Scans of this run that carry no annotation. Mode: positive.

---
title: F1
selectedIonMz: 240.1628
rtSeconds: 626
mz: [85.105,95.085,99.117,112.992,131.002,132.005,132.999,137.130,149.012,156.888,167.025,184.999,185.020,191.071,192.915,201.057,211.920,217.149,226.113,226.154,228.148,238.043]
intensity: [11,24,10,12,46,13,10,11,44,11,22,15,22,10,11,10,11,55,11,100,18,11]

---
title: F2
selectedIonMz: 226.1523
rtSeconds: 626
mz: [139.986,143.958,145.067,145.100,150.035,158.946,159.048,161.967,171.052,175.038,184.988,186.902,201.049,201.092,202.952,203.057,203.136,207.146,212.141,213.056,223.084,223.111]
intensity: [46,18,21,22,18,19,23,48,21,73,31,19,27,24,21,33,21,22,27,100,22,20]

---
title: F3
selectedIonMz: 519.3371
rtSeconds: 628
mz: [133.101,168.079,180.078,181.088,183.107,184.111,194.099,196.113,197.116,250.162,252.175,252.303,253.177,268.175,292.836,356.150,413.325,471.291,501.331,507.489,516.314,519.342]
intensity: [4,8,12,13,3,10,4,20,5,4,100,3,14,3,3,3,4,4,3,5,3,6]

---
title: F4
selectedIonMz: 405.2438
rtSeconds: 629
mz: [110.103,134.009,141.989,157.024,172.089,174.069,197.063,201.058,211.079,213.057,227.073,228.083,243.102,244.103,298.086,317.168,343.156,373.217,375.226,375.256,375.299,405.245]
intensity: [2,2,3,2,3,2,2,2,3,3,5,2,31,6,2,2,3,2,3,2,2,100]

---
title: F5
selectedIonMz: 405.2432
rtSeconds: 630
mz: [100.995,199.075,211.078,213.088,222.941,227.077,228.074,234.998,243.104,244.102,268.208,281.115,283.129,331.393,357.184,360.365,373.214,374.224,393.846,397.205,403.187,405.243]
intensity: [1,3,3,1,1,3,2,2,42,6,1,2,2,2,1,2,3,1,2,2,1,100]

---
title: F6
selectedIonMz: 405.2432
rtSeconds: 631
mz: [185.061,189.060,199.075,200.087,211.075,225.093,227.071,228.077,243.103,244.106,245.107,373.215,405.243]
intensity: [1,2,2,1,1,2,6,2,34,9,1,4,100]

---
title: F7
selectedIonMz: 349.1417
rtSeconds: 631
mz: [121.104,167.098,174.963,182.942,184.039,196.121,263.025,267.044,268.103,271.033,281.156,300.894,304.905,308.912,314.896,317.668,317.977,320.902,320.927,336.717,347.210,349.145]
intensity: [13,7,11,13,7,10,8,9,7,8,12,14,6,9,7,12,14,7,10,12,11,100]

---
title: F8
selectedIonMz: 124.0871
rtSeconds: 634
mz: [115.962,124.087]
intensity: [4,100]

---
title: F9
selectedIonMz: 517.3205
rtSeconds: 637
mz: [218.105,220.110,221.116,234.129,235.138,236.132,244.895,250.104,250.159,251.159,252.138,252.166,322.142,395.189,402.760,440.815,445.258,498.839,499.311,514.851,515.308,517.321]
intensity: [5,12,4,12,10,4,4,5,100,21,6,9,4,4,4,4,17,4,4,4,10,19]

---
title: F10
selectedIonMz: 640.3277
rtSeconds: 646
mz: [121.028,150.055,166.051,175.040,181.091,196.114,203.071,204.080,220.115,227.072,234.122,266.156,268.164,284.164,313.139,327.159,328.195,396.254,397.256,441.348,637.358,640.331]
intensity: [4,10,62,5,4,17,40,3,3,3,4,15,4,8,4,4,14,51,15,4,4,100]

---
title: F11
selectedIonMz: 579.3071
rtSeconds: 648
mz: [121.030,243.061,265.084,266.088,314.103,337.217,343.160,349.140,357.256,364.921,404.730,408.143,411.237,465.351,467.762,503.197,545.737,566.490,576.372,576.812,577.296,579.309]
intensity: [2,1,23,3,1,3,1,8,1,2,2,2,2,2,2,1,2,2,2,2,1,100]

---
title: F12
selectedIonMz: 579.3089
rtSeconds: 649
mz: [83.047,121.028,147.043,151.073,189.090,200.117,203.062,250.156,251.119,265.082,284.054,339.234,349.139,350.164,354.135,361.187,442.238,495.214,505.692,523.309,577.282,579.307]
intensity: [2,4,2,2,4,2,2,2,2,11,2,2,10,2,3,2,3,2,2,2,3,100]

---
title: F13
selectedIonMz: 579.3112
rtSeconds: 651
mz: [163.151,184.829,204.103,205.017,231.109,258.167,265.085,294.912,313.139,322.829,327.163,338.218,349.149,354.144,397.347,466.226,533.310,541.233,550.017,555.950,576.506,579.311]
intensity: [4,4,4,5,4,6,19,4,4,5,5,4,6,10,4,4,4,4,5,5,7,100]

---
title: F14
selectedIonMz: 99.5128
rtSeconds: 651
mz: [88.004,97.010,97.028,98.007]
intensity: [31,100,28,33]

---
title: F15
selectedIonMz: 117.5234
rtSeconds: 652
mz: [76.933,94.012]
intensity: [70,100]

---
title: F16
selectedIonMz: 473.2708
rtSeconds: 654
mz: [203.034,215.035,229.090,245.080,257.082,258.084,259.096,260.099,271.098,313.144,314.149,417.209,418.213,454.254,473.269]
intensity: [5,4,4,4,17,5,16,7,11,100,24,23,6,3,66]

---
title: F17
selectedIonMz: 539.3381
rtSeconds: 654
mz: [121.028,122.031,188.998,189.092,190.090,196.113,281.081,282.074,282.238,282.286,284.116,306.329,320.049,335.124,336.135,388.083,455.116,470.762,495.258,496.264,497.259,536.279]
intensity: [100,7,4,46,6,5,6,4,4,6,6,4,6,22,6,4,4,5,37,17,5,5]

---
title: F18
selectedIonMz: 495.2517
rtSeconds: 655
mz: [83.085,143.089,188.100,243.038,265.064,313.194,335.093,335.126,336.129,353.136,410.783,430.929,445.824,447.281,456.207,468.121,472.855,489.308,492.392,492.535,493.355,495.253]
intensity: [2,2,2,2,2,1,4,28,15,3,2,1,1,3,2,1,1,2,2,2,2,100]

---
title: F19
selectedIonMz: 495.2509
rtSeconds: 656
mz: [167.090,186.091,213.171,251.160,252.182,269.086,297.260,320.865,334.991,335.126,336.130,369.099,377.869,387.260,413.202,429.309,430.147,430.296,448.854,448.969,465.978,495.252]
intensity: [2,1,1,1,2,3,1,2,1,36,13,2,1,2,1,1,2,1,1,1,1,100]

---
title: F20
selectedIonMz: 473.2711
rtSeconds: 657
mz: [203.027,215.033,245.081,257.081,259.099,260.097,271.098,313.144,314.146,417.205,418.207,470.290,471.252,471.291,473.269]
intensity: [3,4,4,16,14,3,13,96,16,19,5,6,4,6,100]

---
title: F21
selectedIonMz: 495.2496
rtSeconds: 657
mz: [83.085,101.065,135.003,238.907,264.085,325.154,327.852,335.037,335.126,336.069,336.128,356.837,367.229,372.963,373.767,381.190,399.091,404.126,420.393,430.987,440.199,495.251]
intensity: [5,6,6,5,7,5,5,5,45,5,6,5,4,4,5,5,5,6,5,4,6,100]

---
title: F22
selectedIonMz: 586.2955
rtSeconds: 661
mz: [177.112,185.095,206.096,232.989,238.142,252.173,253.759,259.104,272.160,297.069,403.188,404.191,424.252,431.763,444.228,519.233,540.722,543.305,565.217,570.318,584.271,586.292]
intensity: [2,2,2,3,2,2,2,3,2,2,28,12,2,2,3,2,4,2,3,2,2,100]

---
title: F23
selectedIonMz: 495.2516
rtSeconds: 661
mz: [134.064,173.088,257.791,265.087,267.104,301.136,313.167,335.078,335.129,336.073,336.127,337.124,353.040,361.052,365.211,375.302,378.963,396.098,451.006,489.811,493.255,495.253]
intensity: [4,3,4,7,4,4,3,4,44,4,5,3,3,3,3,3,3,3,3,3,4,100]

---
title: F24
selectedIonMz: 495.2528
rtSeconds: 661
mz: [197.105,208.059,234.989,254.143,266.067,267.099,267.195,313.113,324.989,332.834,335.128,336.099,336.130,337.131,340.123,376.164,395.075,448.756,464.733,472.703,493.240,495.252]
intensity: [2,2,2,3,2,2,3,2,2,2,54,6,11,2,2,2,2,2,2,2,2,100]

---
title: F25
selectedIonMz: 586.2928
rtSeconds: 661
mz: [119.086,125.062,175.038,181.038,209.260,219.174,229.031,253.058,259.097,299.042,307.938,327.156,350.286,403.189,404.191,409.009,429.172,534.034,560.795,578.279,583.346,586.295]
intensity: [2,2,2,3,4,3,3,2,4,2,2,2,3,49,9,3,3,3,3,3,3,100]

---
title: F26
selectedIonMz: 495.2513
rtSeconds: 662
mz: [172.134,177.051,182.066,194.092,243.160,250.080,269.089,274.174,283.093,284.061,298.836,335.124,336.132,337.133,342.879,351.960,360.262,376.152,393.220,449.271,473.778,495.251]
intensity: [2,2,2,2,3,2,2,2,2,2,2,42,10,2,2,2,2,2,2,2,2,100]

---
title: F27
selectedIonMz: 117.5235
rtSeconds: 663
mz: [74.932,107.017]
intensity: [83,100]

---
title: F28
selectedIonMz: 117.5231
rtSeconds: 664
mz: [85.007,94.939,112.948]
intensity: [91,100,71]

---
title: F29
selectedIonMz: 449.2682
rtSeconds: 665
mz: [161.060,165.091,166.095,167.099,173.058,203.032,228.105,229.103,245.082,257.081,259.103,271.091,285.124,313.145,314.156,393.205,394.214,410.173,446.371,447.296,447.384,449.270]
intensity: [7,100,17,4,4,5,6,5,9,11,12,21,5,98,11,14,4,4,3,4,6,48]

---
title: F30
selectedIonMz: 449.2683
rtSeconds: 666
mz: [165.094,175.035,201.053,203.039,217.051,228.100,229.073,244.102,257.082,258.090,259.100,271.096,313.144,314.150,315.152,325.150,365.250,393.202,394.210,447.294,447.396,449.269]
intensity: [26,3,5,4,9,7,3,4,17,5,5,14,100,24,6,5,3,13,5,4,5,23]

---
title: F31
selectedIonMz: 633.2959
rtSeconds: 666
mz: [196.108,223.062,234.127,248.151,250.161,252.176,275.215,310.068,310.108,311.083,311.112,324.126,338.101,339.108,340.119,390.137,504.209,587.170,587.254,588.253,589.264,633.296]
intensity: [2,3,7,3,14,3,3,4,33,3,8,4,45,9,9,3,3,4,50,17,4,100]

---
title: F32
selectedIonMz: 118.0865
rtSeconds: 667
mz: [76.932,118.086]
intensity: [5,100]

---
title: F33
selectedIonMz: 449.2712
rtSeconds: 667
mz: [98.103,109.101,121.106,172.166,187.147,203.042,215.033,227.114,228.051,228.098,229.089,249.868,257.081,259.100,313.145,314.150,325.146,345.044,346.249,394.212,447.289,449.276]
intensity: [7,7,7,8,7,11,10,7,7,8,10,7,23,8,100,25,9,7,7,13,11,18]

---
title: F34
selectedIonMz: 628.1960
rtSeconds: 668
mz: [223.065,224.066,225.045,241.076,281.053,283.031,285.011,286.012,297.084,299.064,300.065,301.062,338.105,355.071,356.071,357.071,359.029,371.100,372.102,373.100,445.120,446.125]
intensity: [60,16,39,13,13,11,33,14,17,45,17,12,13,82,30,9,11,100,33,24,22,17]

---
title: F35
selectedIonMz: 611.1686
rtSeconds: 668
mz: [91.057,149.047,223.067,224.057,225.041,266.999,268.984,281.058,285.009,286.013,299.064,300.071,325.060,335.258,355.073,356.061,357.069,359.033,371.100,372.100,373.085,445.129]
intensity: [7,9,44,10,24,10,7,8,17,9,36,10,7,7,82,8,14,7,100,25,17,10]

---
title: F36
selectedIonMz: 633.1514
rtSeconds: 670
mz: [220.116,250.161,251.169,252.177,284.058,308.056,310.072,310.110,311.110,338.104,339.106,340.116,372.100,376.166,521.212,549.247,587.254,588.263,589.272,590.269,591.278,633.149]
intensity: [10,28,7,15,9,7,9,50,13,84,15,8,8,9,7,7,25,12,89,41,13,100]

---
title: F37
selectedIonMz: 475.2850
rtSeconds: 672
mz: [161.135,203.032,215.031,229.086,245.082,257.082,259.097,260.100,271.099,297.109,298.117,311.127,313.144,314.147,325.142,419.223,420.230,475.286]
intensity: [4,6,3,4,3,16,14,4,10,3,3,5,87,21,3,11,4,100]

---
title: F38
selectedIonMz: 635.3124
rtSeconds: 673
mz: [194.099,196.109,238.161,242.047,250.156,252.176,267.055,268.062,310.108,311.112,324.084,338.064,338.103,339.107,340.117,390.133,505.214,587.262,589.269,590.274,633.302,635.311]
intensity: [6,6,5,5,5,53,5,5,55,9,5,5,99,21,11,6,6,7,100,34,10,95]

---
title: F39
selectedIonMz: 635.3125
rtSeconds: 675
mz: [196.116,210.132,250.164,251.166,252.174,253.179,310.069,310.109,311.115,323.084,338.061,338.104,339.110,340.120,475.295,497.262,549.248,589.268,590.271,591.282,633.304,635.311]
intensity: [3,4,3,4,25,6,3,32,5,3,5,66,17,13,3,3,3,62,23,4,6,100]

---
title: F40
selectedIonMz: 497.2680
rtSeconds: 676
mz: [206.076,220.109,234.130,235.142,236.135,250.159,251.166,283.095,309.138,331.240,332.326,333.197,335.124,339.878,423.148,433.140,443.262,460.838,482.994,494.459,495.241,497.267]
intensity: [1,1,2,2,1,13,2,1,1,1,1,1,1,1,1,1,1,1,1,1,1,100]

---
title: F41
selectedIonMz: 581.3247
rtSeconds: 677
mz: [119.090,137.062,149.060,157.053,217.088,229.101,237.054,250.163,265.083,266.081,280.929,290.115,335.114,339.230,402.185,493.983,495.719,520.924,526.729,578.408,579.209,581.325]
intensity: [1,1,1,1,1,1,1,1,10,1,1,1,1,2,1,1,1,1,1,2,1,100]

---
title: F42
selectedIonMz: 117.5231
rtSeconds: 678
mz: [76.929,94.944,104.941,112.957,115.958]
intensity: [44,67,93,70,100]

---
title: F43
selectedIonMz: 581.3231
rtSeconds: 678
mz: [79.059,82.944,142.049,161.133,181.086,225.020,263.168,265.084,324.035,339.235,350.142,387.849,400.844,421.813,440.705,446.289,491.705,494.955,524.922,539.136,561.278,581.325]
intensity: [2,3,2,2,2,2,2,12,3,3,2,2,2,2,2,2,2,2,3,2,2,100]

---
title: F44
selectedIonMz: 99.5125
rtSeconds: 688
mz: [79.000,88.005,88.021,97.009]
intensity: [56,56,54,100]

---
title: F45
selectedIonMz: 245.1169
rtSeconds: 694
mz: [107.966,118.963,126.091,131.048,132.050,147.032,156.014,174.109,179.982,186.881,187.034,189.021,189.056,190.058,198.113,203.138,214.067,214.129,228.229,228.878,233.896,245.120]
intensity: [11,9,11,16,8,8,12,9,8,13,12,8,46,11,11,10,6,8,6,9,8,100]

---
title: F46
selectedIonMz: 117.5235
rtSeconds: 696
mz: [94.944]
intensity: [100]

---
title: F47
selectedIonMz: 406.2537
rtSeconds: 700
mz: [127.036,131.983,144.981,145.050,148.120,214.011,221.022,221.082,225.098,262.253,375.238,382.319,384.234,385.738,385.900,386.239,386.741,387.236,394.744,395.232,395.750,396.243]
intensity: [22,11,11,23,9,15,9,16,12,12,12,10,21,37,9,41,15,10,100,38,36,10]

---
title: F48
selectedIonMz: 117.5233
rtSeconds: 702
mz: [104.940]
intensity: [100]

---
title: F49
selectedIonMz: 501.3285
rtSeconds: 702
mz: [82.947,99.044,109.103,175.148,183.013,184.898,189.999,195.114,211.148,220.111,229.086,230.097,234.128,235.135,250.160,251.162,252.177,278.101,335.140,484.404,498.274,501.328]
intensity: [4,5,7,4,4,4,4,5,5,17,6,7,15,9,100,14,9,5,6,5,7,4]

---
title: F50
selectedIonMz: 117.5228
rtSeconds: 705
mz: [76.933]
intensity: [100]

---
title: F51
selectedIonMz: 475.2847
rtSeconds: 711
mz: [167.047,173.883,202.049,227.070,229.088,230.087,245.184,251.066,257.082,270.080,270.120,272.094,313.145,314.145,325.048,341.166,352.768,370.774,372.773,378.817,394.731,434.701]
intensity: [13,9,8,28,8,8,11,16,33,10,15,11,100,30,9,11,8,13,8,14,9,9]

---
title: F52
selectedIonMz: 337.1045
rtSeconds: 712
mz: [109.100,184.964,214.081,254.250,275.855,285.256,288.847,290.857,305.370,311.080,311.885,337.107]
intensity: [7,7,7,5,6,8,11,10,11,7,10,100]

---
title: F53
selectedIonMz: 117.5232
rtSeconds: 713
mz: [94.944,95.946,104.932]
intensity: [100,59,76]

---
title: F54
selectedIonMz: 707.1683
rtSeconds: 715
mz: [223.065,225.046,227.040,276.273,285.010,286.008,298.085,299.062,301.064,355.063,356.072,357.062,359.027,371.088,372.115,373.100,447.117,557.162,635.241,704.318,705.460,707.171]
intensity: [2,3,3,2,2,2,2,4,3,3,3,4,3,2,2,3,5,2,2,2,3,100]

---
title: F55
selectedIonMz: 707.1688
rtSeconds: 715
mz: [169.058,208.050,218.055,225.044,277.275,299.066,300.064,357.073,359.033,360.032,371.101,372.103,373.098,374.111,429.088,445.117,447.116,506.437,634.236,662.224,670.174,707.172]
intensity: [3,2,2,6,2,5,2,9,2,2,5,4,5,3,5,3,4,2,3,2,2,100]

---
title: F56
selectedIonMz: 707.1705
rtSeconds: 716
mz: [235.794,245.085,255.037,265.109,265.150,267.018,276.261,278.281,283.027,285.022,299.054,300.061,355.073,361.032,371.110,373.093,390.662,447.135,485.765,634.248,705.438,707.174]
intensity: [5,5,4,4,4,5,5,4,5,4,5,5,13,6,6,12,5,7,5,5,4,100]

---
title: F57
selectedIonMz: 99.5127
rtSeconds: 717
mz: [78.997,88.004,89.000,97.009,98.007]
intensity: [9,20,28,100,26]

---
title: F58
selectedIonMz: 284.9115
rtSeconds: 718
mz: [80.942,80.954,115.970,159.971,203.893,215.892,231.909,233.907,237.912,238.884,243.867,243.888,244.023,246.903,251.906,253.910,256.889,261.895,262.897,263.894,269.226,279.903]
intensity: [9,16,12,9,9,9,14,22,9,11,12,13,15,13,11,24,15,100,9,9,10,40]

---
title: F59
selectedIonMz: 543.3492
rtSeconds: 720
mz: [159.128,171.042,182.906,202.066,205.164,206.880,215.036,215.075,216.080,257.081,272.060,273.112,285.103,313.143,314.154,378.045,408.112,446.814,470.209,475.281,476.278,495.743]
intensity: [10,7,9,9,6,8,10,11,7,68,8,8,6,100,11,9,6,8,6,34,16,6]

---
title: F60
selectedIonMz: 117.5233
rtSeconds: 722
mz: [76.931,94.942,107.021]
intensity: [53,100,81]

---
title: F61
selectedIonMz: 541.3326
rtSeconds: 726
mz: [182.219,215.034,216.961,229.049,243.102,257.082,269.080,270.123,271.096,272.100,281.076,294.954,297.119,299.319,312.134,313.147,314.151,315.172,381.206,382.205,538.542,541.330]
intensity: [10,11,8,9,8,31,9,7,30,7,20,7,9,8,9,100,47,8,51,12,8,79]

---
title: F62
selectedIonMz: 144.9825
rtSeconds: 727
mz: [85.042,116.970,121.965,122.930,123.965,131.947,134.976,135.970,140.988,144.983]
intensity: [8,9,100,5,36,9,6,7,6,99]

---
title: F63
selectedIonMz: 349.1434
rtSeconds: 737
mz: [139.987,141.981,166.071,177.781,183.095,193.107,204.094,246.113,303.833,309.169,309.716,323.908,349.144]
intensity: [11,8,9,5,14,8,7,6,7,9,8,9,100]

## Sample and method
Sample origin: Citrus sinensis
Mass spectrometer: maXis 4G
Preparation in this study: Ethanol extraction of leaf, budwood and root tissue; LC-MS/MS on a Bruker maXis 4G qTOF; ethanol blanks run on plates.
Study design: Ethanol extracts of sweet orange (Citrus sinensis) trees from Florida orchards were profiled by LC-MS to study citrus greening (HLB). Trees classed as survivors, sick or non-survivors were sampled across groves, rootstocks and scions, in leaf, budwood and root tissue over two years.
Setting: orchard grove
Extract: ethanol
Material: Roots
Disease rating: 3
Strain: Hamlin scion
Genotype: rootstock Swingle
Title: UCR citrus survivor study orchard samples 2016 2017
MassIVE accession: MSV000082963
